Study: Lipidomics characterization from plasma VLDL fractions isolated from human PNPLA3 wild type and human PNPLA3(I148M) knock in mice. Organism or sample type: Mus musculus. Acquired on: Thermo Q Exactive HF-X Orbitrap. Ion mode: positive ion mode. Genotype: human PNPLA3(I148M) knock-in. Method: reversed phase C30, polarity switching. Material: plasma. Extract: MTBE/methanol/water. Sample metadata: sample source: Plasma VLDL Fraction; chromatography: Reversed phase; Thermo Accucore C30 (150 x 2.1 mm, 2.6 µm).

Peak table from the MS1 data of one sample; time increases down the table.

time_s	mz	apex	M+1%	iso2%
1521	297.229	2.7e5	-	-
1521	241.130	2.7e5	-	-
1521	343.234	2.7e5	-	-
1521	322.162	2.6e5	-	-
1521	498.902	2.6e5	-	-
1521	212.176	2.5e5	-	-
1521	358.183	2.4e5	-	-
1521	243.091	2.4e5	-	-
1521	297.192	2.4e5	-	-
1521	248.187	2.3e5	-	-
1521	252.109	2.0e5	-	-
1521	265.202	7.6e5	-	-
1521	294.939	7.6e5	-	-
1521	255.182	7.0e5	-	-
1521	335.219	6.8e5	-	-
1521	313.162	6.1e5	-	-
1521	257.161	5.8e5	-	-
1521	270.156	5.4e5	-	-
1521	362.926	4.8e5	-	-
1521	283.176	4.7e5	-	-
1521	321.166	4.3e5	-	-
1521	430.914	4.3e5	-	-
1521	288.922	3.9e5	-	-
1521	329.157	3.9e5	-	-
1521	235.119	3.9e5	-	-
1521	231.135	3.8e5	-	-
1521	219.161	3.8e5	-	-
1521	381.224	3.8e5	-	-
1521	272.944	3.7e5	-	-
1521	262.130	3.7e5	-	-
1521	267.144	3.4e5	-	-
1521	249.134	3.3e5	-	-
1521	277.202	3.3e5	-	-
1521	330.188	3.3e5	-	-
1521	392.994	3.2e5	-	-
1521	291.181	3.1e5	-	-
1521	249.207	3.1e5	-	-
1521	365.229	3.1e5	-	-
1521	335.182	3.1e5	-	-
1521	276.145	3.1e5	-	-
1521	263.223	3.0e5	-	-
1521	295.957	3.0e5	-	-
1521	293.197	2.9e5	-	-
1521	336.178	2.9e5	-	-
1521	250.166	2.9e5	-	-
1521	321.192	2.7e5	-	-
1521	278.198	2.7e5	-	-
1521	255.145	2.6e5	-	-
1521	395.240	2.6e5	-	-
1521	232.155	2.6e5	-	-
1521	387.211	2.5e5	-	-
1521	238.130	2.4e5	-	-
1521	377.229	2.3e5	-	-
1521	283.151	2.2e5	-	-
1521	427.205	2.0e5	-	-
1521	292.213	1.7e5	-	-
1522	249.171	7.5e5	-	-
1522	367.209	7.0e5	-	-
1522	365.205	6.8e5	-	-
1522	249.155	6.4e5	-	-
1522	363.225	6.3e5	-	-
1522	212.151	6.1e5	-	-
1522	349.234	5.6e5	-	-
1522	282.156	5.2e5	-	-
1522	355.209	5.2e5	-	-
1522	248.151	5.0e5	-	-
1522	268.177	5.0e5	-	-
1522	413.226	4.8e5	-	-
1522	365.193	4.8e5	-	-
1522	411.210	4.5e5	-	-
1522	357.188	4.3e5	-	-
1522	222.135	4.3e5	-	-
1522	280.177	4.0e5	-	-
1522	295.151	3.9e5	-	-
1522	303.157	3.8e5	-	-
1522	439.205	3.8e5	-	-
1522	372.199	3.5e5	-	-
1522	401.226	3.3e5	-	-
1522	307.177	3.3e5	-	-
1522	212.114	3.0e5	-	-
1522	236.151	3.0e5	-	-
1522	384.199	2.9e5	-	-
1522	399.210	2.9e5	-	-
1522	363.250	2.9e5	-	-
1522	309.240	2.9e5	-	-
1522	280.139	2.8e5	-	-
1522	256.140	2.8e5	-	-
1522	296.133	2.8e5	-	-
1522	218.126	2.8e5	-	-
1522	261.171	2.7e5	-	-
1522	393.199	2.7e5	-	-
1522	324.178	2.7e5	-	-
1522	220.119	2.7e5	-	-
1522	247.192	2.6e5	-	-
1522	265.132	2.6e5	-	-
1522	349.198	2.6e5	-	-
1522	266.161	2.6e5	-	-
1522	377.205	2.5e5	-	-
1522	285.192	2.5e5	-	-
1522	294.155	2.5e5	-	-
1522	379.208	2.4e5	-	-
1522	335.144	2.4e5	-	-
1522	305.197	2.4e5	-	-
1522	367.221	2.3e5	-	-
1522	379.245	2.1e5	-	-
1522	280.213	2.0e5	-	-
1522	232.140	1.9e5	-	-
1522	347.194	1.9e5	-	-
1522	417.334	1.9e5	-	-
1523	351.177	7.3e5	-	-
1523	283.188	7.3e5	-	-
1523	427.242	6.7e5	-	-
1523	226.130	6.5e5	-	-
1523	283.213	5.6e5	-	-
1523	263.187	5.4e5	-	-
1523	252.182	5.3e5	-	-
1523	429.221	5.3e5	-	-
1523	425.226	4.7e5	-	-
1523	443.237	4.4e5	-	-
1523	279.157	4.3e5	-	-
1523	356.203	4.2e5	-	-
1523	382.183	4.1e5	-	-
1523	230.186	3.9e5	-	-
1523	352.209	3.9e5	-	-
1523	395.215	3.9e5	-	-
1523	441.220	3.8e5	-	-
1523	451.203	3.7e5	-	-
1523	277.166	3.6e5	-	-
1523	354.188	3.6e5	-	-
1523	439.241	3.6e5	-	-
1523	319.188	3.4e5	-	-
1523	305.172	3.3e5	-	-
1523	469.252	3.1e5	-	-
1523	266.124	3.1e5	-	-
1523	305.245	3.0e5	-	-
1523	421.231	2.9e5	-	-
1523	348.178	2.9e5	-	-
1523	369.225	2.9e5	-	-
1523	423.210	2.9e5	-	-
1523	250.130	2.8e5	-	-
1523	396.199	2.8e5	-	-
1523	232.121	2.7e5	-	-
1523	383.215	2.6e5	-	-
1523	365.155	2.5e5	-	-
1523	205.109	2.2e5	-	-
1523	359.292	2.1e5	-	-
1523	303.193	2.1e5	-	-
1523	349.160	2.1e5	-	-
1523	256.202	2.1e5	-	-
1523	289.239	2.0e5	-	-
1523	257.084	1.9e5	-	-
1524	205.170	7.8e5	-	-
1524	362.151	7.8e5	-	-
1524	353.229	7.6e5	-	-
1524	307.188	6.7e5	-	-
1524	309.167	6.7e5	-	-
1524	379.220	6.0e5	-	-
1524	453.220	5.1e5	-	-
1524	367.245	5.1e5	-	-
1524	455.236	4.7e5	-	-
1524	368.204	4.5e5	-	-
1524	467.236	4.4e5	-	-
1524	247.156	4.4e5	-	-
1524	228.146	4.4e5	-	-
1524	351.214	4.2e5	-	-
1524	220.935	4.2e5	-	-
1524	307.150	4.1e5	-	-
1524	409.231	4.0e5	-	-
1524	219.124	3.9e5	-	-
1524	412.318	3.8e5	-	-
1524	333.203	3.8e5	-	-
1524	210.135	3.8e5	-	-
1524	308.183	3.8e5	-	-
1524	339.262	3.5e5	-	-
1524	338.193	3.5e5	-	-
1524	345.240	3.4e5	-	-
1524	267.157	3.3e5	-	-
1524	349.210	3.2e5	-	-
1524	263.162	3.2e5	-	-
1524	251.162	3.2e5	-	-
1524	366.225	3.1e5	-	-
1524	381.236	3.1e5	-	-
1524	233.176	3.0e5	-	-
1524	363.214	2.9e5	-	-
1524	233.140	2.9e5	-	-
1524	303.254	2.8e5	-	-
1524	282.192	2.7e5	-	-
1524	205.075	2.7e5	-	-
1524	362.193	2.7e5	-	-
1524	341.229	2.6e5	-	-
1524	387.323	2.6e5	-	-
1524	459.231	2.6e5	-	-
1524	330.167	2.4e5	-	-
1524	347.219	2.3e5	-	-
1524	257.197	2.3e5	-	-
1524	333.166	2.2e5	-	-
1524	204.957	2.2e5	-	-
1524	317.193	2.1e5	-	-
1524	365.266	2.0e5	-	-
1524	243.019	1.9e5	-	-
1524	302.234	1.8e5	-	-
1525	295.224	6.7e5	-	-
1525	210.173	6.6e5	-	-
1525	243.111	6.6e5	-	-
1525	265.177	6.2e5	-	-
1525	235.192	5.9e5	-	-
1525	319.224	5.4e5	-	-
1525	269.234	5.1e5	-	-
1525	279.193	5.0e5	-	-
1525	289.116	4.5e5	-	-
1525	331.224	4.0e5	-	-
1525	291.156	3.6e5	-	-
1525	307.224	3.6e5	-	-
1525	213.207	3.4e5	-	-
1525	266.198	3.4e5	-	-
1525	403.318	3.3e5	-	-
1525	240.182	3.0e5	-	-
1525	327.214	2.8e5	-	-
1525	264.182	2.6e5	-	-
1525	325.235	2.6e5	-	-
1525	350.194	2.5e5	-	-
1525	268.014	2.1e5	-	-
1525	278.234	1.9e5	-	-
1525	329.207	1.6e5	-	-
1525	296.208	1.5e5	-	-
1526	398.303	5.6e5	-	-
1526	351.250	5.1e5	-	-
1526	347.255	4.2e5	-	-
1526	242.198	4.0e5	-	-
1526	291.193	3.1e5	-	-
1526	339.250	2.7e5	-	-
1526	273.086	2.6e5	-	-
1526	373.307	2.3e5	-	-
1526	271.213	2.2e5	-	-
1526	340.209	2.1e5	-	-
1526	277.177	2.1e5	-	-
1526	220.156	2.0e5	-	-
1526	283.080	1.9e5	-	-
1526	317.245	1.8e5	-	-
1526	257.091	1.6e5	-	-
1527	347.230	5.6e5	-	-
1527	301.223	4.2e5	-	-
1527	242.172	3.5e5	-	-
1527	234.135	3.3e5	-	-
1527	216.146	2.5e5	-	-
1527	281.208	2.5e5	-	-
1527	322.198	2.3e5	-	-
1527	363.154	1.7e5	-	-
1528	321.240	3.5e5	-	-
1528	317.208	1.9e5	-	-
1528	285.192	1.9e5	-	-
1528	281.234	6.2e5	-	-
1528	211.093	5.4e5	-	-
1528	293.208	5.4e5	-	-
1528	229.166	4.7e5	-	-
1528	305.208	4.3e5	-	-
1528	299.208	2.3e5	-	-
1528	321.178	2.2e5	-	-
1528	289.202	1.8e5	-	-
1528	268.213	1.7e5	-	-
1528	317.183	1.5e5	-	-
1528	303.218	1.4e5	-	-
1529	311.219	5.1e5	-	-
1529	314.153	4.1e5	29	55
1529	349.271	3.0e5	-	-
1529	201.171	2.8e5	-	-
1529	268.221	2.0e5	-	-
1529	333.215	1.9e5	-	-
1530	292.152	4.1e5	-	-
1530	273.192	3.2e5	-	-
1530	230.161	2.0e5	-	-
1531	219.145	1.6e5	-	-
1532	225.161	4.7e5	-	-
1532	275.161	3.4e5	-	-
1532	360.158	2.4e5	-	-
1532	384.287	1.6e5	-	-
1533	249.146	6.6e5	-	-
1533	225.158	4.6e5	-	-
1533	259.188	3.7e5	-	-
1533	217.166	2.2e5	-	-
1533	254.197	2.1e5	-	-
1533	225.154	1.9e5	-	-
1533	298.207	1.8e5	-	-
1533	225.109	1.7e5	-	-
1534	383.251	1.8e5	-	-
1535	261.066	6.8e5	-	-
1535	379.014	6.0e5	-	-
1535	256.087	2.5e5	-	-
1536	288.178	4.5e5	-	-
1536	314.193	1.9e5	-	-
1536	252.226	1.6e5	-	-
1537	214.166	1.7e5	-	-
1537	274.166	1.7e5	-	-
1537	288.922	1.6e5	-	-
1537	359.215	1.6e5	-	-
1540	302.193	2.8e5	-	-
1540	260.183	1.6e5	-	-
1540	248.162	1.5e5	-	-
1540	225.055	1.4e5	-	-
1541	242.161	3.5e5	-	-
1541	285.203	1.9e5	-	-
1541	301.198	1.8e5	-	-
1542	294.167	2.6e5	-	-
1543	287.182	4.7e5	-	-
1544	227.091	3.9e5	-	-
1547	212.120	4.6e5	-	-
1547	218.071	3.2e5	-	-
1547	399.245	1.7e5	-	-
1547	248.106	2.6e5	-	-
1547	294.111	2.3e5	-	-
1547	247.050	2.1e5	-	-
1548	245.054	5.1e5	-	-
1548	316.002	2.3e5	-	-
1548	323.932	1.4e5	-	-
1549	351.129	3.2e5	-	-
1549	296.971	2.3e5	-	-
1551	379.014	4.5e5	-	-
1555	223.070	6.4e5	-	-
1561	225.066	2.5e5	-	-
1595	417.176	1.6e5	-	-
